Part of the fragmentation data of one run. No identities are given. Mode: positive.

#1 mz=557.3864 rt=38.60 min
peak_mz | 372.3733 | 445.4064 | 469.5169 | 473.5674 | 475.3217 | 481.3096 | 483.5025 | 493.7015 | 497.3380 | 499.4619 | 500.5295 | 501.4667 | 511.4347 | 512.5491 | 513.4406 | 521.6512 | 522.5922 | 527.8492 | 538.7166 | 539.5643 | 540.5580 | 548.4719 | 549.0829
relative abundance | 4 | 5 | 5 | 3 | 4 | 6 | 6 | 4 | 10 | 9 | 3 | 15 | 6 | 4 | 4 | 11 | 3 | 3 | 23 | 100 | 18 | 4 | 7

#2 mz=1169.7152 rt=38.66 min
peak_mz | 441.2760 | 527.5613 | 558.3333 | 563.2075 | 573.6378 | 599.9954 | 629.5892 | 637.4462 | 662.4207 | 817.8640 | 832.6985 | 845.1089 | 858.1273 | 861.7125 | 934.9514 | 969.8936 | 1002.8805 | 1009.7959 | 1010.7909 | 1023.6362 | 1064.7050 | 1071.7262 | 1107.9670 | 1109.0475 | 1109.9470 | 1133.9766 | 1151.8105 | 1152.8241
relative abundance | 32 | 9 | 10 | 13 | 26 | 16 | 23 | 11 | 11 | 13 | 16 | 15 | 12 | 17 | 9 | 22 | 23 | 16 | 10 | 17 | 10 | 36 | 14 | 11 | 12 | 11 | 100 | 52

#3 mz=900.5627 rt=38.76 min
peak_mz | 184.0730 | 485.2032 | 509.2016 | 813.4412
relative abundance | 16 | 26 | 9 | 100

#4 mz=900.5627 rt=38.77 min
peak_mz | 287.1378 | 715.8632 | 813.6635 | 814.6609 | 815.6740 | 882.7109 | 883.7100
relative abundance | 3 | 5 | 100 | 25 | 6 | 12 | 5

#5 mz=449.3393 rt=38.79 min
peak_mz | 123.1514 | 165.1388 | 183.0806 | 291.3324 | 309.1428 | 351.3831 | 361.3825 | 389.3513 | 391.3648 | 393.4738 | 403.4273 | 431.4441 | 432.3067
relative abundance | 5 | 6 | 8 | 5 | 3 | 3 | 9 | 37 | 10 | 6 | 4 | 100 | 11

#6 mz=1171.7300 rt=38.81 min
peak_mz | 369.1739 | 419.0158 | 511.7124 | 547.0748 | 672.6794 | 729.9944 | 741.5780 | 752.4661 | 849.5022 | 858.4945 | 898.7422 | 901.9858 | 912.9344 | 915.3956 | 985.5542 | 1003.8367 | 1010.5750 | 1025.8480 | 1047.9001 | 1051.9579 | 1068.7372 | 1084.8159 | 1086.9685 | 1127.7454 | 1136.9445 | 1143.5876 | 1150.9801 | 1154.1525
relative abundance | 11 | 17 | 10 | 9 | 17 | 10 | 14 | 10 | 47 | 18 | 16 | 10 | 10 | 17 | 14 | 12 | 27 | 10 | 11 | 9 | 11 | 24 | 10 | 16 | 17 | 17 | 12 | 100

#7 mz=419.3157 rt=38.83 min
peak_mz | 127.1656 | 149.1207 | 275.1955 | 293.3036
relative abundance | 57 | 15 | 100 | 40

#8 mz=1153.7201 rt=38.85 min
peak_mz | 264.2420 | 265.2803 | 502.7056 | 503.4772 | 520.5895 | 521.6108 | 522.6368 | 682.6754 | 683.6245 | 684.6925 | 844.7977 | 845.7810 | 846.7531 | 1135.6580
relative abundance | 6 | 4 | 6 | 5 | 14 | 15 | 8 | 8 | 8 | 15 | 11 | 42 | 100 | 5

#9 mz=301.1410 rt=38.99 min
peak_mz | 97.1061 | 149.9632 | 151.1745 | 158.0679 | 163.1908 | 167.2148 | 189.1353 | 194.1547 | 213.1511 | 217.1083 | 241.1828 | 245.2123 | 256.2532 | 257.2964 | 258.1892 | 264.2907 | 267.1021 | 273.2224 | 284.3189
relative abundance | 12 | 14 | 21 | 18 | 43 | 21 | 21 | 10 | 29 | 24 | 73 | 100 | 16 | 28 | 23 | 15 | 14 | 27 | 26

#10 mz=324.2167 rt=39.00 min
peak_mz | 168.2193 | 194.2505 | 205.1514 | 223.2563 | 264.2766 | 279.2057 | 279.9413 | 282.3381 | 296.3567 | 305.3055 | 306.2849
relative abundance | 5 | 5 | 5 | 4 | 14 | 100 | 5 | 8 | 4 | 4 | 44

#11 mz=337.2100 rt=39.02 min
peak_mz | 135.1632 | 139.1180 | 141.0996 | 145.1305 | 147.1109 | 149.1539 | 161.1434 | 175.1831 | 181.2329 | 193.2278 | 203.1933 | 235.2728 | 237.1657 | 253.2989 | 263.3065 | 277.2782 | 281.3022 | 295.3304 | 301.3222 | 307.3353 | 319.3295 | 320.2964
relative abundance | 5 | 6 | 3 | 4 | 8 | 7 | 4 | 6 | 5 | 8 | 5 | 5 | 4 | 3 | 24 | 37 | 6 | 10 | 6 | 4 | 100 | 18

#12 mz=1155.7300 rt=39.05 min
peak_mz | 292.1786 | 426.6765 | 442.3582 | 491.1814 | 503.6595 | 504.7054 | 511.3686 | 521.6353 | 522.8721 | 635.8864 | 644.8005 | 683.9681 | 685.3385 | 820.8130 | 827.6249 | 842.3899 | 846.1584 | 846.9003 | 847.8231 | 848.9677 | 884.9385 | 895.5988 | 913.9038 | 967.8719 | 1078.2539 | 1081.9385 | 1112.2395 | 1138.0197
relative abundance | 8 | 10 | 10 | 15 | 11 | 16 | 7 | 22 | 12 | 8 | 19 | 7 | 28 | 12 | 26 | 7 | 17 | 100 | 80 | 92 | 23 | 19 | 14 | 14 | 13 | 19 | 10 | 68

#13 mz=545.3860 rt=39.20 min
peak_mz | 154.1877 | 184.1569 | 271.1529 | 305.1793 | 385.4614 | 414.4339 | 419.4695 | 435.3985 | 457.4076 | 468.9251 | 469.5630 | 471.3582 | 473.8590 | 482.5395 | 485.4700 | 486.8049 | 487.4510 | 488.5216 | 489.5064 | 500.4016 | 503.8799 | 509.5849 | 510.5033 | 527.4849 | 528.4240 | 529.5080
relative abundance | 4 | 8 | 3 | 4 | 3 | 5 | 5 | 3 | 3 | 5 | 7 | 3 | 3 | 5 | 8 | 4 | 19 | 8 | 6 | 28 | 4 | 5 | 7 | 100 | 18 | 5

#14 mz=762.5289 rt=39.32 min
peak_mz | 184.1719 | 185.0988 | 364.3433 | 399.3408 | 481.4377 | 502.6774 | 577.7024 | 621.6130 | 744.6818 | 745.5992 | 762.5349
relative abundance | 23 | 4 | 14 | 100 | 9 | 3 | 9 | 36 | 43 | 4 | 14

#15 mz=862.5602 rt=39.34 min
peak_mz | 184.1393 | 199.0001 | 520.7133 | 538.7715 | 582.8130 | 596.4067 | 599.6588 | 677.6641 | 695.5900 | 700.6470 | 721.5873 | 764.6533 | 775.7472 | 783.6106 | 802.8958 | 803.7754 | 806.6897 | 808.8688 | 818.8568 | 819.7194 | 826.7300 | 844.7151 | 845.7477 | 854.6976
relative abundance | 5 | 3 | 24 | 7 | 3 | 4 | 3 | 16 | 4 | 4 | 4 | 4 | 6 | 9 | 7 | 10 | 4 | 3 | 11 | 3 | 7 | 100 | 9 | 5

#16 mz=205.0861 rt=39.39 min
peak_mz | 135.0803 | 163.9683
relative abundance | 61 | 100

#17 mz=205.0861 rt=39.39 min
peak_mz | 110.0422 | 121.1210 | 144.9893 | 149.0455 | 161.1553 | 163.9936 | 177.1236
relative abundance | 4 | 7 | 8 | 100 | 5 | 42 | 19

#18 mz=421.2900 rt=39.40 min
peak_mz | 251.0813 | 308.1520 | 309.1599 | 321.1595 | 322.1630 | 350.1989 | 351.2060 | 403.2744 | 421.2848
relative abundance | 26 | 32 | 38 | 2 | 3 | 57 | 3 | 3 | 100

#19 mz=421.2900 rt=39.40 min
peak_mz | 149.0391 | 151.1074 | 275.2271 | 276.3232 | 277.2877 | 293.2577 | 294.3197 | 295.2592 | 308.2607 | 309.2250 | 310.1730 | 321.3763 | 322.2566 | 350.2745 | 351.4006 | 385.7429 | 403.4515 | 404.4948
relative abundance | 5 | 5 | 8 | 34 | 28 | 5 | 6 | 5 | 30 | 79 | 15 | 6 | 10 | 100 | 22 | 5 | 44 | 6

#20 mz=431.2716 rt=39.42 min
peak_mz | 98.9843 | 208.9532 | 263.0830 | 319.1461 | 375.2085 | 413.0770
relative abundance | 42 | 4 | 13 | 60 | 100 | 4

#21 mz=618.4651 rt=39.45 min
peak_mz | 132.0653 | 312.9162 | 325.1142 | 380.4290 | 474.2999 | 476.4190 | 487.4355 | 488.3935 | 502.5351 | 504.6131 | 530.4789 | 531.3682 | 542.5414 | 555.4189 | 557.6626 | 558.6259 | 559.5475 | 560.6255 | 563.4063 | 572.5768 | 573.4894 | 574.5475 | 575.4998 | 578.8024 | 582.7293 | 583.7200 | 600.5836 | 601.6125
relative abundance | 49 | 6 | 5 | 8 | 5 | 5 | 5 | 7 | 4 | 5 | 5 | 12 | 4 | 17 | 5 | 13 | 5 | 24 | 5 | 7 | 27 | 8 | 8 | 6 | 19 | 6 | 100 | 28

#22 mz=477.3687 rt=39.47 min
peak_mz | 123.1000 | 197.1236 | 305.1716 | 321.2693 | 331.6683 | 335.1970 | 337.3954 | 344.3752 | 375.2619 | 376.4301 | 403.4126 | 416.4820 | 419.4467 | 435.4151 | 436.2710 | 443.6958 | 445.4811 | 452.3797 | 459.5584 | 460.5016 | 468.9610
relative abundance | 6 | 4 | 3 | 4 | 5 | 4 | 15 | 4 | 4 | 3 | 3 | 6 | 11 | 9 | 4 | 4 | 4 | 4 | 100 | 48 | 6

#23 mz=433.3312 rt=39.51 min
peak_mz | 85.0970 | 127.0946 | 141.0513 | 141.9890 | 149.1359 | 167.0320 | 205.1983 | 209.0403 | 211.0591 | 274.0685 | 275.1385 | 279.3088 | 289.1253 | 291.2993 | 293.2133 | 307.2148 | 319.1327 | 321.0757 | 322.1124 | 322.9288 | 345.4270 | 375.4559 | 376.3266 | 377.4296 | 397.3806 | 401.4211 | 415.5114 | 416.4282
relative abundance | 57 | 85 | 65 | 4 | 8 | 11 | 5 | 8 | 5 | 5 | 93 | 5 | 89 | 5 | 100 | 72 | 9 | 60 | 4 | 45 | 4 | 9 | 5 | 25 | 8 | 5 | 86 | 45

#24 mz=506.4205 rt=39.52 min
peak_mz | 184.1794 | 352.3194 | 404.4983 | 408.3859 | 409.3783 | 419.4605 | 421.1627 | 443.3614 | 447.4419 | 449.7888 | 450.8970 | 451.6840 | 460.6703 | 461.4986 | 471.4859 | 478.5231 | 488.5414 | 489.5550
relative abundance | 3 | 6 | 4 | 9 | 8 | 12 | 3 | 5 | 12 | 4 | 5 | 3 | 7 | 7 | 4 | 5 | 100 | 27

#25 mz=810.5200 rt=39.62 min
peak_mz | 184.0704 | 623.6494 | 624.6654 | 625.6472 | 712.6820 | 792.7435
relative abundance | 5 | 12 | 18 | 100 | 3 | 4

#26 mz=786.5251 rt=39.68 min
peak_mz | 184.1083 | 185.0758 | 500.4588 | 601.6494 | 645.6175 | 646.7451 | 663.8337 | 688.7321 | 728.7411 | 743.3271 | 768.7189 | 769.7863
relative abundance | 60 | 4 | 4 | 15 | 23 | 3 | 3 | 9 | 4 | 7 | 100 | 6

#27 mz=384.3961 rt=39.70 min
peak_mz | 108.1440 | 112.1012 | 155.1178 | 156.1213 | 196.9018 | 271.2829 | 310.3082 | 323.3312 | 366.3723
relative abundance | 8 | 6 | 12 | 8 | 5 | 13 | 9 | 100 | 13

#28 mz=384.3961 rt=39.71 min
peak_mz | 113.1113 | 155.1393 | 171.9859 | 217.1623 | 255.2985 | 264.3223 | 284.3531 | 302.8893 | 322.2053 | 326.0809 | 328.6529 | 348.4315 | 367.4545
relative abundance | 4 | 7 | 5 | 3 | 5 | 4 | 3 | 5 | 3 | 9 | 6 | 4 | 100

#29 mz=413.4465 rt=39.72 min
peak_mz | 101.0598 | 106.9279 | 135.0589 | 171.0048 | 189.0161 | 209.2411 | 297.0120 | 301.0449 | 301.1411 | 302.1460 | 324.3465 | 327.1477 | 328.3457 | 350.0930 | 382.7714
relative abundance | 9 | 4 | 5 | 8 | 24 | 5 | 4 | 4 | 100 | 13 | 5 | 4 | 7 | 5 | 5

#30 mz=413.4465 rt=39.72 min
peak_mz | 217.1931 | 245.2631 | 273.2863 | 283.1761 | 287.3511 | 299.3573 | 301.3075 | 302.2798 | 311.3180 | 313.2353 | 335.3719 | 339.3285 | 352.4275 | 353.3772 | 354.3708 | 355.3874 | 357.3720 | 367.4496 | 368.3918 | 369.2584 | 370.2950 | 371.3952 | 377.4540 | 378.6616 | 395.3749 | 396.4448 | 397.3035 | 404.2150
relative abundance | 5 | 6 | 8 | 5 | 13 | 6 | 69 | 10 | 10 | 5 | 6 | 7 | 5 | 28 | 6 | 10 | 7 | 5 | 23 | 8 | 5 | 5 | 10 | 6 | 100 | 42 | 7 | 5

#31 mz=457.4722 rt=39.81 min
peak_mz | 118.0847 | 120.9662 | 123.0409 | 201.8239 | 203.1378 | 280.9185 | 311.7319 | 326.3382 | 337.2728 | 345.1255 | 401.1879 | 402.1881
relative abundance | 5 | 10 | 6 | 5 | 6 | 6 | 6 | 7 | 16 | 11 | 100 | 17

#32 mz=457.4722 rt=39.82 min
peak_mz | 123.1600 | 149.1623 | 300.1042 | 301.1448 | 315.3733 | 325.3325 | 331.3013 | 336.3111 | 337.3764 | 356.4146 | 359.4313 | 370.3217 | 373.4266 | 380.3440 | 383.4308 | 394.7314 | 398.4560 | 399.4075 | 401.3122 | 402.3285 | 412.4101 | 413.4820 | 415.3637 | 416.3493 | 430.7311 | 439.4119 | 440.5323 | 441.4023
relative abundance | 7 | 7 | 4 | 3 | 4 | 8 | 8 | 4 | 8 | 7 | 17 | 4 | 6 | 3 | 4 | 6 | 5 | 16 | 100 | 27 | 11 | 8 | 6 | 3 | 7 | 74 | 45 | 6

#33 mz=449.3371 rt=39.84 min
peak_mz | 123.1292 | 193.2489 | 323.3986 | 361.4317 | 375.4206 | 379.2591 | 390.4147 | 391.4210 | 393.4359 | 405.4416 | 414.4748 | 421.4707 | 431.4914 | 432.4386
relative abundance | 6 | 4 | 5 | 4 | 4 | 3 | 4 | 10 | 9 | 6 | 3 | 4 | 100 | 12

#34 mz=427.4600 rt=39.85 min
peak_mz | 111.0614 | 129.0211 | 165.0726 | 185.1278 | 203.1189 | 205.1772 | 217.1481 | 233.1953 | 259.1763 | 269.2728 | 275.3264 | 287.2102 | 289.3161 | 297.3231 | 301.2901 | 303.3015 | 315.2640 | 329.3786 | 331.3386 | 345.3368 | 357.4219 | 367.4106 | 369.3455 | 371.4378 | 385.3553 | 399.3976 | 409.4326 | 410.4659
relative abundance | 9 | 15 | 91 | 21 | 14 | 17 | 8 | 9 | 9 | 85 | 13 | 29 | 9 | 11 | 10 | 8 | 42 | 6 | 7 | 9 | 7 | 10 | 14 | 19 | 6 | 10 | 100 | 26

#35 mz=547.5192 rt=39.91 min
peak_mz | 210.1487 | 210.8065 | 227.1992 | 512.5913 | 529.5422 | 530.5680
relative abundance | 100 | 5 | 33 | 4 | 8 | 75

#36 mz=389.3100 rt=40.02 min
peak_mz | 107.1396 | 119.1585 | 123.1272 | 135.1696 | 137.0947 | 149.1866 | 169.1940 | 171.0835 | 179.2289 | 189.2094 | 191.1997 | 202.2326 | 203.2592 | 215.2276 | 217.2006 | 259.2791 | 273.3010 | 279.3361 | 329.2795 | 330.3451 | 343.3518 | 345.1003 | 371.4065 | 372.3575
relative abundance | 4 | 6 | 12 | 11 | 6 | 8 | 6 | 5 | 10 | 6 | 13 | 17 | 28 | 7 | 5 | 8 | 6 | 7 | 11 | 6 | 6 | 8 | 100 | 92

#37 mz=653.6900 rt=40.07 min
peak_mz | 329.6812 | 341.4081 | 388.3949 | 451.3911 | 493.4728 | 540.5965 | 541.6964 | 548.5766 | 577.6584 | 579.6536 | 590.6810 | 592.8304 | 593.6581 | 594.4894 | 595.5152 | 596.7800 | 597.5902 | 607.5010 | 608.5513 | 609.8025 | 617.8157 | 619.0245 | 621.5278 | 631.6058 | 635.6111 | 636.6675 | 637.3772 | 645.4330
relative abundance | 7 | 9 | 5 | 5 | 8 | 5 | 5 | 5 | 6 | 6 | 7 | 7 | 13 | 20 | 8 | 6 | 17 | 5 | 7 | 10 | 5 | 7 | 8 | 5 | 100 | 52 | 6 | 11

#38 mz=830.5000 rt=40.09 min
peak_mz | 208.0179 | 623.6867 | 645.6511 | 663.7668 | 689.7749 | 732.6974 | 743.6099 | 771.7339 | 812.7996
relative abundance | 20 | 32 | 100 | 6 | 6 | 16 | 62 | 4 | 10

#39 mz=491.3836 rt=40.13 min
peak_mz | 123.1287 | 165.0347 | 403.4820 | 415.4664 | 433.4221 | 435.4218 | 445.4841 | 455.5017 | 472.5095 | 473.5024 | 474.5589 | 482.8520
relative abundance | 5 | 4 | 4 | 4 | 29 | 16 | 7 | 8 | 4 | 100 | 11 | 6

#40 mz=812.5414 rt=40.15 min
peak_mz | 184.0471 | 185.0661 | 625.5454 | 626.7061 | 627.6276 | 632.5704 | 671.6687 | 700.7694 | 714.7847 | 725.6566 | 753.6051 | 754.7327 | 769.7032 | 794.6675 | 795.7732
relative abundance | 28 | 4 | 12 | 4 | 100 | 4 | 14 | 10 | 5 | 4 | 7 | 5 | 6 | 48 | 4

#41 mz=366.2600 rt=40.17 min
peak_mz | 97.1258 | 128.1597 | 198.0654 | 204.1731 | 212.1897 | 254.2836 | 266.1546 | 268.2049 | 278.2496 | 279.2082 | 292.3329 | 296.2783 | 298.2910 | 306.2320 | 307.3008 | 308.0995 | 309.1842 | 310.3578 | 311.2357 | 320.3586 | 321.3421 | 322.3225 | 324.2524 | 330.3249 | 331.3792 | 338.3172 | 348.3610 | 349.3965
relative abundance | 5 | 5 | 7 | 5 | 9 | 7 | 4 | 10 | 4 | 4 | 9 | 7 | 31 | 11 | 4 | 4 | 5 | 100 | 4 | 6 | 4 | 6 | 7 | 5 | 7 | 5 | 67 | 30

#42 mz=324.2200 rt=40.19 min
peak_mz | 264.2467 | 268.2732 | 279.2131 | 282.3391 | 296.2470 | 306.2639 | 307.3448
relative abundance | 12 | 5 | 100 | 8 | 5 | 43 | 13

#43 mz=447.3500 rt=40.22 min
peak_mz | 99.1180 | 141.1235 | 149.0811 | 289.1234 | 290.1905 | 307.1907 | 321.3844 | 387.3229 | 389.4211 | 391.2358 | 419.4203 | 429.4480 | 430.2302 | 431.2640
relative abundance | 10 | 51 | 6 | 73 | 3 | 30 | 4 | 3 | 5 | 100 | 4 | 47 | 9 | 8

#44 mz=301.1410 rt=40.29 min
peak_mz | 117.0845 | 145.1093 | 147.1218 | 151.1987 | 173.1387 | 175.1666 | 190.1397 | 195.2084 | 213.7774 | 238.2022 | 241.2231 | 259.0792 | 265.3337 | 283.3112 | 284.3014
relative abundance | 5 | 5 | 4 | 6 | 7 | 4 | 6 | 4 | 6 | 5 | 7 | 14 | 5 | 100 | 23

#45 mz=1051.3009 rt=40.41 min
peak_mz | 402.4240 | 448.1441 | 496.6063 | 614.2967 | 631.4557 | 650.8270 | 694.2787 | 695.4160 | 696.3461 | 701.9216 | 739.6401 | 749.8838 | 847.7338 | 866.8373 | 897.6752 | 915.6676 | 921.9203 | 925.2645 | 937.8531 | 939.0371 | 966.7081 | 991.8705 | 1007.8633 | 1009.6140 | 1015.8134 | 1020.8484 | 1032.9728 | 1033.8912
relative abundance | 27 | 23 | 21 | 23 | 30 | 19 | 22 | 26 | 20 | 26 | 28 | 39 | 19 | 20 | 22 | 20 | 27 | 50 | 25 | 50 | 28 | 41 | 25 | 19 | 40 | 24 | 52 | 100

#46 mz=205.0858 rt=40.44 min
peak_mz | 97.0015 | 135.1162 | 155.0980 | 163.9685 | 180.0828 | 186.8146 | 205.0882
relative abundance | 51 | 70 | 45 | 100 | 46 | 51 | 64

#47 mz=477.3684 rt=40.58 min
peak_mz | 123.1395 | 151.1776 | 335.3654 | 403.4560 | 416.7857 | 417.4335 | 418.4569 | 419.4441 | 420.4975 | 421.3625 | 431.4880 | 441.4546 | 445.5268 | 459.4513 | 460.4545
relative abundance | 4 | 6 | 4 | 6 | 3 | 9 | 6 | 16 | 3 | 6 | 5 | 7 | 12 | 100 | 36

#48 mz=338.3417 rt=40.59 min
peak_mz | 111.1255 | 123.0762 | 125.1680 | 137.1152 | 142.1841 | 163.2006 | 247.2842 | 292.3603 | 303.3780 | 320.3358
relative abundance | 5 | 5 | 7 | 4 | 4 | 5 | 5 | 4 | 100 | 16

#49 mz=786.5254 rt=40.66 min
peak_mz | 184.1318 | 475.5222 | 599.6445 | 600.6185 | 601.6690 | 645.7308 | 688.5970 | 768.0764 | 768.7535
relative abundance | 22 | 3 | 12 | 14 | 100 | 5 | 4 | 4 | 27

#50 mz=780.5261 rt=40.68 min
peak_mz | 183.9912 | 364.3515 | 389.3073 | 390.3694 | 392.3387 | 399.3155 | 417.3122 | 540.4257 | 597.7236 | 621.6061 | 639.5935 | 640.4822 | 719.7013 | 720.7303 | 721.6727 | 722.6771 | 737.4392 | 744.5653 | 762.6089 | 763.5763
relative abundance | 38 | 9 | 6 | 4 | 14 | 4 | 6 | 4 | 4 | 6 | 100 | 3 | 9 | 4 | 25 | 7 | 4 | 7 | 60 | 7

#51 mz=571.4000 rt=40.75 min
peak_mz | 233.2463 | 267.1808 | 334.3392 | 371.3411 | 372.4243 | 427.4950 | 459.5509 | 461.4914 | 477.0213 | 497.4714 | 500.7166 | 508.4948 | 511.5149 | 512.4918 | 513.5356 | 514.4611 | 515.4548 | 525.7990 | 527.5593 | 528.5895 | 535.5236 | 539.4879 | 552.6971 | 553.5972 | 554.5709 | 557.6453 | 563.0416 | 563.6506
relative abundance | 5 | 5 | 12 | 8 | 7 | 5 | 6 | 5 | 4 | 8 | 5 | 7 | 11 | 5 | 28 | 5 | 9 | 5 | 5 | 9 | 9 | 5 | 18 | 100 | 57 | 22 | 55 | 18

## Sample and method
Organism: Mus musculus; MERS coronavirus
MS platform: LTQ Orbitrap Velos
Run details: treatment: icMERS-CoV MA1 infection, 5x10^6 pfu; material: lung; time: day 7; method: lipidomics LC-MS/MS positive mode, LTQ Orbitrap Velos, HSS T3; dose: 5x10^6 pfu; strain: C57BL/6J-hDPP4
Dataset: Mouse lung lipidome response to an icMERS coronavirus MM001
